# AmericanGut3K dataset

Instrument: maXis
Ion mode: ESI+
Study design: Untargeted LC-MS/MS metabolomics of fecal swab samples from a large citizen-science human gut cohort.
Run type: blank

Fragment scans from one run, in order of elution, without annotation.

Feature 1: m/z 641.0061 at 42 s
<MZ>249.9819 250.8658 346.0054 351.9910 436.7508 453.0078 453.8073 466.7672 481.8365 481.9568</MZ>
<I>736 841 657 736 815 999 946 657 736 736</I>

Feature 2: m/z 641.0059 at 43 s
<MZ>273.9976 330.6529 363.0858 375.8631 406.7096 538.0295 602.0295 603.0218 608.6603 641.0079</MZ>
<I>214 325 198 349 222 206 523 214 333 999</I>

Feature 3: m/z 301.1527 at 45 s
<MZ>142.1310 149.0920 204.9361 207.1109 229.0149 237.0023 269.9235 283.1806 299.1468 299.2229</MZ>
<I>756 648 540 999 675 621 540 594 891 675</I>

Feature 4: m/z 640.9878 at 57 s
<MZ>264.9897 301.1483 310.9169 313.2000 318.7026 359.2518 460.9814 562.0201 582.0164 602.0197</MZ>
<I>591 693 571 591 775 795 978 632 693 999</I>

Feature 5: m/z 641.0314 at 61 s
<MZ>171.9657 204.9707 267.1291 328.0043 350.9252 517.9983 550.1281 570.8376 602.0345 602.4050</MZ>
<I>743 999 564 640 845 615 717 589 871 743</I>

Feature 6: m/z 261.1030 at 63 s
<MZ>85.1012 121.0649 143.0872 212.9651 238.9191 239.9422</MZ>
<I>733 899 766 899 566 999</I>

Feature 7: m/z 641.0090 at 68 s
<MZ>204.9747 226.9827 250.9665 462.7961 480.8419 485.7181 583.0228 602.0196 613.0157 613.1830</MZ>
<I>517 517 500 396 413 413 448 999 396 517</I>

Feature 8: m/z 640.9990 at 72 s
<MZ>227.9910 478.5150 517.7678 528.1979 533.9601 582.0013 598.0182 602.0145 622.0406 641.0029</MZ>
<I>325 604 349 383 302 360 662 906 314 999</I>

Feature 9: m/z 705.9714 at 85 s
<MZ>80.9522 165.9417 386.7540 390.0167 517.9923 581.6973 644.0164 645.0064 649.3174 705.9811</MZ>
<I>108 79 101 86 98 108 999 339 95 352</I>

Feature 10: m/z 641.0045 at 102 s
<MZ>361.0919 391.0132 444.0069 579.8442 603.0209 604.2590 609.2310 619.4417 637.9690 641.0126</MZ>
<I>370 518 721 444 314 611 370 426 426 999</I>

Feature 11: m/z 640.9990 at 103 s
<MZ>188.9486 430.9471 491.7762 510.8096 520.9995 534.8451 586.4913 601.7810 602.0253 640.9987</MZ>
<I>305 389 278 324 287 324 407 305 712 999</I>

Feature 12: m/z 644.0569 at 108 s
<MZ>215.0666 362.0978 373.9847 414.8104 491.0129 518.0068 602.0234 603.0237 624.4153 641.0116</MZ>
<I>760 717 760 760 652 912 999 717 652 760</I>

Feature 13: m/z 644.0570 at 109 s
<MZ>284.9836 369.0545 518.0016 538.0950 558.0308 573.0538 582.0259 602.0192 641.0073 641.7866</MZ>
<I>314 348 426 359 415 415 337 370 999 370</I>

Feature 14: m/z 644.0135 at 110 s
<MZ>188.9612 280.9307 342.9907 351.9595 455.9897 482.9667 577.6810 602.0226 641.0165 644.0088</MZ>
<I>62 62 68 72 82 66 95 93 105 999</I>

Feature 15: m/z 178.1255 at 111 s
<MZ>91.0548 116.9705 119.0488 128.9546 129.1069 132.0048 150.0116 167.0235 168.9966</MZ>
<I>269 269 999 359 205 346 307 410 307</I>

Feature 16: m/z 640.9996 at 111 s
<MZ>205.9859 227.9295 287.0610 372.9371 419.9814 517.9960 538.0261 581.1753 602.0222 641.0057</MZ>
<I>689 413 465 568 482 603 517 413 999 964</I>

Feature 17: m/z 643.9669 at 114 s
<MZ>230.2770 305.3575 356.0750 454.9814 515.1238 524.8718 525.8251 602.0312 640.9868 641.5097</MZ>
<I>518 592 814 518 629 592 611 759 703 999</I>

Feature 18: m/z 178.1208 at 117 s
<MZ>117.0675 119.0480 131.0003 131.0844 135.9518 149.0112 178.1228</MZ>
<I>47 335 110 44 149 55 999</I>

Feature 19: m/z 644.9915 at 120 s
<MZ>203.0278 253.0400 314.8797 407.0120 436.0973 468.7926 479.9593 558.1962 640.9474 641.4966</MZ>
<I>591 659 999 795 591 568 840 613 885 568</I>

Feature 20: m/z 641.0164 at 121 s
<MZ>248.9219 262.9885 270.1480 287.9543 339.1785 343.3817 411.1665 554.0391 601.9438 602.0253</MZ>
<I>373 397 373 457 493 397 313 373 385 999</I>

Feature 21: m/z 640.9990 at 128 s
<MZ>201.1286 296.7692 357.3611 366.0037 426.0179 481.8305 548.6012 601.3263 602.0198 641.0082</MZ>
<I>278 252 295 339 252 304 391 382 443 999</I>

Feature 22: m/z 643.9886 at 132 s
<MZ>202.9815 204.9693 358.9654 372.2251 457.9836 499.9929 500.9547 513.3007 602.0308 640.9830</MZ>
<I>326 315 358 348 348 391 391 369 749 999</I>

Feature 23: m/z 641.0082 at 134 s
<MZ>123.8372 231.7952 487.1643 509.9649 526.8647 540.0050 582.0093 600.4200 602.0181 640.9986</MZ>
<I>349 337 361 337 385 349 385 373 650 999</I>

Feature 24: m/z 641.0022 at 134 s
<MZ>269.9346 359.1487 378.9673 401.2618 417.7977 461.0391 583.6911 601.9529 602.0238 637.9828</MZ>
<I>437 437 609 421 437 515 515 421 999 468</I>

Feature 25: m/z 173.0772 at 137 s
<MZ>84.9606 95.0472 99.0024 122.0170 127.0382 131.0385 149.9404 150.0134 155.1028 173.0789</MZ>
<I>95 79 84 74 74 95 92 304 89 999</I>

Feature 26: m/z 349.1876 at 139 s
<MZ>101.0591 184.0039 185.0949 231.1674 269.9376 308.9992 319.1108 328.0183 329.2453 347.1339</MZ>
<I>509 599 545 545 563 563 709 999 636 527</I>

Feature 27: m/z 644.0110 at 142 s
<MZ>161.0084 175.0094 288.9275 344.8616 455.9878 537.9340 632.0931 641.0062 641.5089 644.0129</MZ>
<I>85 75 112 69 87 69 77 304 166 999</I>

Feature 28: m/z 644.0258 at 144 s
<MZ>244.9204 353.9505 364.1075 365.1325 401.0307 503.1055 529.4706 582.0350 619.1459 641.0021</MZ>
<I>232 232 240 240 256 240 248 271 248 999</I>

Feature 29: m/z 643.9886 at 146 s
<MZ>218.9453 285.0428 348.9058 371.9865 398.8098 402.0902 558.0299 602.0221 637.9922 640.9932</MZ>
<I>291 250 281 354 281 250 323 999 239 229</I>

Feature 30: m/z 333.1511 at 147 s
<MZ>110.1024 149.0574 234.0414 249.0809 265.0840 278.9528 287.1500 315.8715 331.2182 333.1540</MZ>
<I>95 95 101 131 126 98 95 90 104 999</I>

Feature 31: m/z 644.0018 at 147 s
<MZ>175.0300 206.9662 212.9137 291.9117 306.9246 336.9077 471.2136 525.0797 602.0291 641.0185</MZ>
<I>310 272 272 310 310 349 272 301 369 999</I>

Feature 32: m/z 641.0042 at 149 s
<MZ>179.0721 212.9336 285.0911 287.0613 288.9338 351.9659 602.0179 603.0250 616.8016 628.8599</MZ>
<I>361 361 388 402 416 610 999 583 485 347</I>

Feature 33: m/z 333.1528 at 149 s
<MZ>97.1008 120.0863 153.1259 178.1438 199.1715 273.2670 291.0061 293.0691 326.9441 333.1544</MZ>
<I>81 116 120 133 110 107 94 97 100 999</I>

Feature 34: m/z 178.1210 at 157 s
<MZ>91.0548 114.9499 124.9669 128.9494 134.9665 147.9921 149.0107 150.0039 167.0504 178.1232</MZ>
<I>65 94 65 120 65 159 107 78 81 999</I>

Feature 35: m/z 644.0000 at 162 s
<MZ>121.1001 171.0806 283.0285 314.8715 560.0278 581.0754 602.0285 622.0365 641.0085 641.4916</MZ>
<I>363 363 363 389 441 415 999 506 908 389</I>

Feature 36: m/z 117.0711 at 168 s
<MZ>75.0257 75.9236 115.0557 117.0687</MZ>
<I>194 146 229 999</I>

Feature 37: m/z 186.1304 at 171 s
<MZ>79.0219 145.1064 148.9786 163.1141 164.1195 175.0271 180.8560 181.1233 181.9464 186.1311</MZ>
<I>166 128 109 999 115 102 160 432 112 288</I>

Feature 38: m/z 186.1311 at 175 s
<MZ>77.0122 103.9357 124.0875 127.1008 131.0284 145.1040 163.1140 164.1162 181.1279 186.1300</MZ>
<I>83 99 113 177 102 323 999 130 616 221</I>

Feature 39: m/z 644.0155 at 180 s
<MZ>235.0542 370.9744 496.7852 509.0604 541.0908 546.4460 602.0422 641.0096 642.0089 644.0106</MZ>
<I>128 118 128 108 132 114 142 170 114 999</I>

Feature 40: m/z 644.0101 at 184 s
<MZ>161.0205 318.1925 328.9054 388.9857 457.9903 602.0247 640.9741 641.0037 641.3046 644.0105</MZ>
<I>86 91 131 114 80 80 103 106 80 999</I>

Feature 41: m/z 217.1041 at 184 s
<MZ>97.9904 102.0464 136.9279 149.0262 200.9666 201.8621 210.9574 212.9182 217.1025</MZ>
<I>82 102 53 145 82 95 108 125 999</I>

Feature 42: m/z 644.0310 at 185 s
<MZ>117.0664 189.9528 237.0867 246.9782 281.0330 406.8894 622.1953 641.0031 641.2939 641.5154</MZ>
<I>460 371 337 337 550 460 337 999 516 427</I>

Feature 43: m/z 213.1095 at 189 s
<MZ>102.9700 143.0031 143.9982 167.0961 194.1567 195.0446 195.1220 195.1749 197.0829 213.1076</MZ>
<I>82 78 287 82 91 157 173 95 82 999</I>

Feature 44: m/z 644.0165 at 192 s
<MZ>178.9760 225.0300 232.9920 245.0810 462.8763 523.7695 602.0252 640.9984 642.0151 644.0090</MZ>
<I>87 95 118 101 92 124 191 107 95 999</I>

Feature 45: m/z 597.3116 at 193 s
<MZ>155.0852 205.0081 227.1477 264.0533 345.0409 347.1338 385.0663 474.1643 506.4290 597.3095</MZ>
<I>133 86 110 95 89 127 101 127 101 999</I>

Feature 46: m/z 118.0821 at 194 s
<MZ>82.5305 85.9481</MZ>
<I>999 589</I>

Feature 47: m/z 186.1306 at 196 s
<MZ>75.0261 79.0204 127.0955 128.9229 145.1029 163.1138 164.1156 167.0673 181.1248 186.1306</MZ>
<I>76 100 154 41 124 999 47 42 300 104</I>

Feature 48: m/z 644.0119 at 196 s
<MZ>271.9380 345.1572 469.9652 532.9161 602.0180 629.1904 641.0222 641.3381 642.3307 644.0079</MZ>
<I>123 101 101 117 148 126 199 999 296 637</I>

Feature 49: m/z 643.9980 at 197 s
<MZ>86.0967 163.1082 213.1257 294.1701 315.8245 408.9971 525.7020 641.3305 642.0013 642.3294</MZ>
<I>269 275 317 227 303 193 200 999 207 234</I>

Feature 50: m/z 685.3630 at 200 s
<MZ>155.1046 271.1119 305.0093 420.9759 456.0379 518.1467 644.0210 657.7575 682.4048 685.3566</MZ>
<I>66 74 68 79 76 81 74 91 112 999</I>

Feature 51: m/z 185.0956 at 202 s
<MZ>77.0053 93.0376 113.0250 113.9617 127.0925 128.0920 161.0953 163.1150 179.1111 181.1256</MZ>
<I>95 80 78 90 83 83 123 999 108 183</I>

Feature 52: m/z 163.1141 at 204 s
<MZ>79.0175 101.0950 105.0332 110.0444 115.0505 128.0508 137.0555 145.0887 149.0621 160.0718</MZ>
<I>214 227 214 318 234 610 571 227 999 480</I>

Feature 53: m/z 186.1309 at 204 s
<MZ>95.0164 114.9724 127.0909 145.1080 163.1164 164.0646 164.1163 180.0540 181.1251 186.1291</MZ>
<I>99 102 162 229 999 99 200 118 391 315</I>

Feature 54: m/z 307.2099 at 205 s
<MZ>107.0715 153.0038 155.0170 171.0138 172.0121 223.1161 275.9768 289.2051 305.1929 307.2086</MZ>
<I>122 198 281 336 125 143 109 125 198 999</I>

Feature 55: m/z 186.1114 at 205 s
<MZ>75.0241 93.0374 97.0474 117.0544 127.0933 145.1031 163.1125 181.0973 181.1260 182.1243</MZ>
<I>69 44 65 59 290 331 999 44 442 47</I>

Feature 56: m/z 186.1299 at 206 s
<MZ>88.0323 99.0607 133.1054 145.1022 146.1083 153.9610 163.1143 164.1204 181.1248 186.1294</MZ>
<I>96 155 75 113 77 80 999 128 706 379</I>

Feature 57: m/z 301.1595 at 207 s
<MZ>89.0608 116.9688 157.0373 165.0729 194.9426 255.1618 256.9460 263.1465 283.1736 301.1636</MZ>
<I>174 117 124 114 198 188 134 171 168 999</I>

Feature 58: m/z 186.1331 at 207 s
<MZ>75.0264 121.0671 127.0940 129.0678 131.0794 145.1051 163.1138 181.1242 181.9463 186.1302</MZ>
<I>209 81 102 67 73 438 999 378 75 277</I>

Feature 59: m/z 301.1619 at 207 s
<MZ>127.0239 140.9858 184.0870 184.9580 200.8885 235.0872 255.1599 257.0358 266.9533 301.1592</MZ>
<I>81 87 98 90 87 92 75 75 87 999</I>

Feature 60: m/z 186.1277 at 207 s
<MZ>75.0277 79.0158 89.0405 127.0945 128.0820 145.1055 159.9805 163.1141 164.1121 181.1250</MZ>
<I>233 135 69 370 69 487 78 999 322 892</I>

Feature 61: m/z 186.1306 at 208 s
<MZ>79.0214 93.0380 99.0584 107.0507 121.0678 145.1022 163.1142 164.1158 181.1259 186.1292</MZ>
<I>55 95 43 78 46 321 999 103 559 242</I>

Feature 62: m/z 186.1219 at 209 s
<MZ>75.0262 79.0216 83.0860 93.0361 119.9775 127.0900 145.1032 163.1141 164.1134 181.1238</MZ>
<I>112 48 58 48 37 113 101 999 109 329</I>

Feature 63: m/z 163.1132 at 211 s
<MZ>84.9640 99.0683 127.0994 137.0570 139.9824 140.0577 142.9641 149.0664 160.0723 163.1139</MZ>
<I>518 223 345 453 295 244 223 410 661 999</I>

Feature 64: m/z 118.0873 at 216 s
<MZ>74.9378 115.0532 116.0593 118.0853</MZ>
<I>38 49 40 999</I>

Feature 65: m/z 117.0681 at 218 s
<MZ>102.9872 115.0537 117.0699</MZ>
<I>89 142 999</I>

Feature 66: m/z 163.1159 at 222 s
<MZ>84.9601 89.0588 95.0146 105.0310 116.9651 138.9852 140.0654 143.0849 143.9926 160.0689</MZ>
<I>999 338 354 387 338 306 758 435 596 516</I>

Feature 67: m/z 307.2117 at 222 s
<MZ>137.0078 153.0055 155.0189 171.0115 223.1128 224.1146 227.2000 239.1117 305.1350 307.2097</MZ>
<I>138 178 464 359 283 159 138 227 119 999</I>

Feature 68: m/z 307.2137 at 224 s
<MZ>121.0129 137.0090 147.0483 153.0028 155.0188 171.0150 205.1121 223.1154 239.1174 289.1966</MZ>
<I>561 545 208 331 695 999 331 716 433 262</I>

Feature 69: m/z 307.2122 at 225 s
<MZ>121.0119 137.0075 153.0029 155.0172 171.0127 172.0168 221.1041 223.1170 239.1094 307.2115</MZ>
<I>217 277 319 120 517 76 117 338 223 999</I>

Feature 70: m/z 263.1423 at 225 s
<MZ>114.9971 149.0501 151.9733 158.0462 163.0315 173.0023 200.1004 222.7838 223.0950 263.1385</MZ>
<I>106 109 106 93 96 102 999 99 118 208</I>

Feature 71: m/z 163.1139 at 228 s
<MZ>98.0587 115.0539 116.9670 127.0945 128.0511 137.0563 140.0535 149.0642</MZ>
<I>377 316 235 418 336 999 275 642</I>

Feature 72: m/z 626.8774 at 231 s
<MZ>243.9380 246.9342 330.9584 477.9926 540.0029 541.0053 542.0073 623.0276 624.0344 625.0480</MZ>
<I>89 89 88 97 72 112 76 513 999 82</I>

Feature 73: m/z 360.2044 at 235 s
<MZ>91.0553 227.2020 245.9311 255.1516 257.1818 287.1023 306.1754 313.1927 332.1533 341.1722</MZ>
<I>415 460 382 528 348 460 427 999 370 539</I>

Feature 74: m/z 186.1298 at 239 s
<MZ>75.0262 79.0209 93.0368 107.0499 127.0936 145.1057 163.1149 164.1184 181.1252 186.1299</MZ>
<I>95 72 72 59 160 168 999 55 436 247</I>

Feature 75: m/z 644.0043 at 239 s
<MZ>83.0487 183.1160 268.8994 356.9755 453.9596 490.0592 503.1016 575.1639 609.0373 644.0110</MZ>
<I>110 91 94 73 120 128 70 73 94 999</I>

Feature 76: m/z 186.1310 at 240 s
<MZ>75.0264 79.0197 93.0376 127.0933 131.0934 145.1037 163.1151 181.1231 182.1264 186.1312</MZ>
<I>53 50 37 191 32 236 999 266 39 148</I>

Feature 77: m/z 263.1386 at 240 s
<MZ>137.0287 140.0435 158.0516 167.0588 199.9459 200.0974 201.0984 201.2182 251.9264 263.1425</MZ>
<I>109 115 203 272 115 999 253 144 119 325</I>

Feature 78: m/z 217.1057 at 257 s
<MZ>92.0600 121.9821 126.1196 151.9353 155.1402 160.1243 170.9756 195.0393 213.9673 217.1047</MZ>
<I>52 60 101 71 79 87 44 76 68 999</I>

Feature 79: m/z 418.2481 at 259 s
<MZ>121.0616 137.9206 242.1708 315.0416 357.4276 371.2416 393.9526 416.1235 416.2658 418.2502</MZ>
<I>131 125 143 131 184 583 125 184 131 999</I>

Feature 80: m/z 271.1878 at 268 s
<MZ>143.0887 163.1127 212.8942 215.0590 222.1568 257.0875 271.1876</MZ>
<I>73 71 87 57 87 54 999</I>

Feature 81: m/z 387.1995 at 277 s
<MZ>115.9706 122.9969 153.9585 207.1798 298.7977 338.1983 339.9920 367.0007 385.2387 387.1997</MZ>
<I>95 69 73 82 66 86 73 113 88 999</I>

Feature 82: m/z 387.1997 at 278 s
<MZ>99.9878 181.0870 287.0626 341.1960 342.2101 365.0088 368.0502 377.8974 385.2825 387.1989</MZ>
<I>44 36 49 122 39 51 37 39 47 999</I>

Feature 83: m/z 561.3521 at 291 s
<MZ>175.1360 257.0712 313.9391 408.9965 416.8247 442.7238 495.0926 558.3722 559.0618 561.3586</MZ>
<I>68 56 85 82 68 68 71 65 74 999</I>

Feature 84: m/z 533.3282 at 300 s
<MZ>143.0833 283.1477 337.0189 353.2172 427.2553 441.9988 482.4577 511.0670 530.9589 533.3279</MZ>
<I>89 122 112 85 135 128 99 95 108 999</I>

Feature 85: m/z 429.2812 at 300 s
<MZ>84.9619 133.9766 147.1093 151.0746 163.1449 203.1147 275.2340 354.9503 378.0332 429.2807</MZ>
<I>81 99 93 102 90 110 93 81 105 999</I>

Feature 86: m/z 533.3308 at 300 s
<MZ>118.0046 157.1031 227.0556 279.9003 333.0853 475.9807 487.3190 520.3369 530.3653 533.3318</MZ>
<I>123 79 83 83 63 65 105 121 85 999</I>

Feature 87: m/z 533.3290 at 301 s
<MZ>136.9223 162.9177 350.1862 377.1777 387.2398 393.9689 487.3312 487.4559 531.3593 533.3293</MZ>
<I>43 46 56 52 75 56 66 49 52 999</I>

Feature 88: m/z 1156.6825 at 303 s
<MZ>212.1637 214.0812 338.2043 425.2389 538.3239 601.3573 669.4166 945.5356 946.5121 1156.6801</MZ>
<I>257 210 210 241 522 263 332 404 269 999</I>

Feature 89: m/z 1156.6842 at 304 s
<MZ>240.1011 357.1748 425.2388 443.2510 538.3202 556.3332 601.3557 945.5176 946.5303 1156.6864</MZ>
<I>155 144 228 172 250 186 212 151 199 999</I>

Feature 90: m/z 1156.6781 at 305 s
<MZ>212.1630 327.1698 338.2025 425.2343 443.2472 538.3301 539.3298 556.3403 945.5307 1156.6902</MZ>
<I>230 175 131 433 135 214 136 171 205 999</I>

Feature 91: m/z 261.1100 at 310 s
<MZ>91.0557 175.0423 231.1037 241.9519 246.0576</MZ>
<I>999 765 616 340 532</I>

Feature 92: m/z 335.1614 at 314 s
<MZ>93.0297 97.0639 129.0476 135.1170 146.9728 157.1075 271.0106 333.1966 333.2671 335.1597</MZ>
<I>60 70 60 97 95 88 81 130 60 999</I>

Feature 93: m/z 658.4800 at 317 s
<MZ>99.0800 117.0903 175.1293 233.1744 234.1826 251.0127 291.2144 349.2507 407.3002 474.0524</MZ>
<I>75 999 610 401 96 82 284 77 183 87</I>

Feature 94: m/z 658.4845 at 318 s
<MZ>115.0739 117.0902 118.0946 175.1316 233.1730 291.2074 349.2610 407.3010 524.3744 658.4901</MZ>
<I>89 999 124 879 364 203 100 153 82 91</I>

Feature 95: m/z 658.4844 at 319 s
<MZ>117.0902 135.1015 175.1303 176.1358 233.1755 291.2152 309.2215 349.2596 407.2984 658.4755</MZ>
<I>999 104 514 59 404 189 48 140 59 51</I>

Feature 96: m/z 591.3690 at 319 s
<MZ>140.0806 174.9860 211.0158 232.0433 309.0556 338.2291 466.0000 545.3637 589.2766 591.3705</MZ>
<I>63 70 57 70 63 59 79 170 57 999</I>

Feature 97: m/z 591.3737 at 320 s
<MZ>124.0799 139.0773 212.9858 225.1673 481.5030 493.1599 545.3697 548.0959 589.5343 591.3720</MZ>
<I>29 26 28 35 34 29 77 34 28 999</I>

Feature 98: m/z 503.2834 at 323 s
<MZ>107.0350 269.9408 321.1213 399.2329 435.2740 442.7543 448.2781 457.2809 500.3357 503.2863</MZ>
<I>70 40 72 60 37 62 35 163 38 999</I>

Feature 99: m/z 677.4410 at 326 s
<MZ>117.0923 147.1164 222.9814 335.0370 460.2261 475.4487 530.0490 674.5147 675.4795 677.4485</MZ>
<I>83 86 89 132 123 113 86 190 89 999</I>

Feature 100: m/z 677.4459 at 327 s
<MZ>174.1232 204.0208 221.1316 241.8653 275.1234 298.1661 335.1603 494.0807 675.0909 677.4419</MZ>
<I>82 62 68 72 59 70 80 76 70 999</I>

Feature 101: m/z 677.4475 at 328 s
<MZ>83.0451 261.1040 267.2199 335.6828 349.1653 479.0905 623.0684 674.5262 675.5104 677.4423</MZ>
<I>68 54 66 87 64 66 62 120 95 999</I>

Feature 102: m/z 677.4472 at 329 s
<MZ>117.9998 121.1027 136.9239 186.0588 234.1674 327.2057 337.2202 673.9080 674.5103 677.4450</MZ>
<I>66 73 57 60 57 62 62 73 93 999</I>

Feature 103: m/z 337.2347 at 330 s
<MZ>107.0445 152.0992 165.0885 199.0126 235.1664 237.1436 308.1736 327.8002 335.1655 337.2357</MZ>
<I>37 51 34 45 37 38 45 41 123 999</I>

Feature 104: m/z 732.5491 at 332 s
<MZ>87.0455 137.0550 176.1335 298.0364 334.2427 438.2084 494.2832 496.3289 715.5139 732.5520</MZ>
<I>641 235 252 219 235 260 252 219 300 999</I>

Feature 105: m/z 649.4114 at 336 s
<MZ>89.0560 98.9862 253.1476 291.9913 347.1965 351.2081 481.0907 505.0666 646.4604 649.4170</MZ>
<I>69 65 78 63 113 67 63 76 149 999</I>

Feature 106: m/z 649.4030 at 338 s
<MZ>155.0640 156.0651 264.9933 307.0044 313.2185 338.2391 357.2527 381.0548 603.3977 649.4106</MZ>
<I>73 79 70 95 73 73 76 76 81 999</I>

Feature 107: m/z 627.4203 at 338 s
<MZ>117.0936 185.8000 243.9350 244.9307 256.9370 413.9745 542.0048 624.0358 625.0407 625.2377</MZ>
<I>176 91 94 98 89 85 107 999 299 96</I>

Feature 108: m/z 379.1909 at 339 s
<MZ>89.0592 133.0856 176.9257 239.1569 241.7921 267.2025 289.1704 321.2259 330.9084 379.1860</MZ>
<I>81 96 93 66 62 62 62 66 59 999</I>

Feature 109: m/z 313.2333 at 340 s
<MZ>111.0427 177.9491 195.1293 211.1455 261.2201 272.9084 277.2118 293.2115 311.1926 313.2328</MZ>
<I>101 95 101 109 98 95 121 109 150 999</I>

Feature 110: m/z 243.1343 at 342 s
<MZ>84.0819 85.1004 207.1799 215.0889 219.1847 219.8892 225.1582 239.0836 243.1366</MZ>
<I>96 140 52 44 69 96 56 76 999</I>

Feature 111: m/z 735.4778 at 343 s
<MZ>175.1348 176.1371 370.0866 397.2061 439.9651 465.3400 683.0045 707.4685 713.2181 735.4880</MZ>
<I>227 100 103 165 124 100 124 106 113 999</I>

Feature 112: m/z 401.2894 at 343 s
<MZ>81.0754 86.0934 185.0900 247.9294 270.9305 315.1488 367.0056 377.0016 399.2766 401.2863</MZ>
<I>82 77 85 82 107 87 77 132 97 999</I>

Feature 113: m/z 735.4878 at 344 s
<MZ>103.0738 107.8779 216.1094 297.6745 439.2164 447.0217 611.3060 702.3807 732.5334 735.4885</MZ>
<I>96 108 88 82 96 82 105 79 119 999</I>

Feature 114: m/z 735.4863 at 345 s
<MZ>269.1480 312.2290 379.1645 381.6970 555.3337 661.9099 689.0457 699.3436 733.5750 735.4869</MZ>
<I>52 47 51 65 51 72 65 78 100 999</I>

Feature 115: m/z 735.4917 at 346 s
<MZ>101.0770 139.0856 209.1328 275.8966 315.1827 337.1983 397.2465 590.9601 715.4940 735.4892</MZ>
<I>117 131 84 87 87 80 90 90 84 999</I>

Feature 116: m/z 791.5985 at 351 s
<MZ>117.0902 175.1312 331.2136 487.3243 657.4426 731.9398 753.1398 773.5520 780.9099 791.6013</MZ>
<I>999 448 263 224 224 243 237 231 256 769</I>

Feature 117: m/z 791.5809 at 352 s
<MZ>117.0901 175.1352 203.1267 235.1695 291.1955 599.8349 644.5298 657.4966 774.5638 791.5883</MZ>
<I>972 340 231 245 231 238 224 218 333 999</I>

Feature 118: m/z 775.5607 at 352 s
<MZ>99.0796 117.0898 137.0050 175.1336 202.0387 233.1666 234.1763 291.2193 587.3167 773.5687</MZ>
<I>160 394 123 999 105 328 114 184 105 304</I>
